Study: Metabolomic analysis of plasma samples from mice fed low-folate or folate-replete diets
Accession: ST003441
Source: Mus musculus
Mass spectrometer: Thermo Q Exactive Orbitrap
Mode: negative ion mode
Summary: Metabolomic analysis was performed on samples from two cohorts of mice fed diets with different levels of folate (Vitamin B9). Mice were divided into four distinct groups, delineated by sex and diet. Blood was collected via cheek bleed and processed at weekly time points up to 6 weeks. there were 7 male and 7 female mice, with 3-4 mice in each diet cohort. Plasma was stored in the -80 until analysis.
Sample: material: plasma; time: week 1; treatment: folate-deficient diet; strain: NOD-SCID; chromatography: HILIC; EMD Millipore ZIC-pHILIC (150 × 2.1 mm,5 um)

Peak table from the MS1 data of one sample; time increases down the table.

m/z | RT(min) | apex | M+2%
190.019 | 10.35 | 8.8e4 | -
192.019 | 10.35 | 5.4e4 | -
296.039 | 10.35 | 5.2e4 | -
884.544 | 10.35 | 3.5e4 | -
272.003 | 10.35 | 3.4e4 | -
193.036 | 10.37 | 4.3e5 | -
303.132 | 10.37 | 4.2e5 | -
185.057 | 10.37 | 2.0e5 | -
155.947 | 10.37 | 1.4e5 | -
225.050 | 10.37 | 5.7e4 | -
243.099 | 10.37 | 5.1e4 | -
213.077 | 10.37 | 4.5e4 | -
222.008 | 10.39 | 1.9e5 | -
174.955 | 10.39 | 1.9e5 | -
103.004 | 10.39 | 9.1e4 | -
298.914 | 10.39 | 7.6e4 | -
157.015 | 10.39 | 3.4e4 | -
175.025 | 10.41 | 3.1e5 | -
251.004 | 10.41 | 1.3e5 | -
156.944 | 10.41 | 1.1e5 | -
206.047 | 10.41 | 5.6e4 | -
204.914 | 10.41 | 5.4e4 | -
336.899 | 10.43 | 1.7e5 | -
194.940 | 10.43 | 9.8e4 | -
325.114 | 10.43 | 4.9e4 | -
174.963 | 10.43 | 4.8e4 | -
324.946 | 10.43 | 4.5e4 | -
74.994 | 10.43 | 3.8e4 | -
162.961 | 10.45 | 1.0e5 | -
260.024 | 10.45 | 8.6e4 | -
122.968 | 10.45 | 7.6e4 | -
234.922 | 10.45 | 7.4e4 | -
358.881 | 10.45 | 7.4e4 | -
168.991 | 10.45 | 7.3e4 | -
328.982 | 10.45 | 6.3e4 | -
280.904 | 10.45 | 5.2e4 | -
259.921 | 10.45 | 4.9e4 | -
220.937 | 10.45 | 4.8e4 | -
180.959 | 10.45 | 4.0e4 | -
172.026 | 10.45 | 3.3e4 | -
258.039 | 10.47 | 9.5e4 | -
188.940 | 10.47 | 6.3e4 | -
327.033 | 10.47 | 4.3e4 | -
320.896 | 10.47 | 4.1e4 | -
258.921 | 10.49 | 2.5e5 | -
134.973 | 10.49 | 7.8e4 | -
257.925 | 10.49 | 6.8e4 | -
228.932 | 10.49 | 6.4e4 | -
114.902 | 10.49 | 6.2e4 | -
94.984 | 10.49 | 3.9e4 | -
140.966 | 10.49 | 3.7e4 | -
147.036 | 10.49 | 3.3e4 | -
197.958 | 10.51 | 5.3e4 | -
140.978 | 10.51 | 4.4e4 | -
156.955 | 10.51 | 4.1e4 | -
276.932 | 10.53 | 8.5e4 | -
134.961 | 10.53 | 4.5e4 | -
328.926 | 10.53 | 3.6e4 | -
71.014 | 10.55 | 9.7e4 | -
152.981 | 10.55 | 8.7e4 | -
231.052 | 10.55 | 8.3e4 | -
364.986 | 10.55 | 6.9e4 | -
408.993 | 10.55 | 6.0e4 | -
520.941 | 10.55 | 3.8e4 | -
222.916 | 10.55 | 3.7e4 | -
312.110 | 10.55 | 3.7e4 | -
147.024 | 10.55 | 3.3e4 | -
209.031 | 10.57 | 4.5e5 | -
111.009 | 10.57 | 4.2e5 | -
99.009 | 10.57 | 3.2e5 | -
85.030 | 10.57 | 2.9e5 | -
203.835 | 10.57 | 2.8e5 | -
148.034 | 10.57 | 2.2e5 | -
442.963 | 10.57 | 1.5e5 | -
253.051 | 10.57 | 1.5e5 | -
83.014 | 10.57 | 1.1e5 | -
284.975 | 10.57 | 9.2e4 | -
389.986 | 10.57 | 9.0e4 | -
294.994 | 10.57 | 6.8e4 | -
313.005 | 10.57 | 6.7e4 | -
335.903 | 10.57 | 4.6e4 | -
460.974 | 10.57 | 4.4e4 | -
296.764 | 10.57 | 3.8e4 | -
390.982 | 10.59 | 3.5e5 | 7
282.108 | 10.59 | 1.3e5 | -
207.830 | 10.59 | 1.2e5 | -
468.960 | 10.59 | 7.4e4 | -
294.766 | 10.59 | 5.5e4 | -
233.078 | 10.61 | 2.8e5 | -
307.152 | 10.61 | 6.4e4 | -
130.999 | 10.61 | 4.9e4 | -
255.060 | 10.61 | 4.6e4 | -
249.027 | 10.61 | 4.5e4 | -
292.768 | 10.61 | 4.5e4 | -
382.997 | 10.61 | 3.4e4 | -
269.013 | 10.63 | 8.0e4 | -
188.987 | 10.63 | 6.5e4 | -
300.992 | 10.63 | 5.1e4 | -
406.904 | 10.63 | 4.5e4 | -
151.985 | 10.65 | 5.6e4 | -
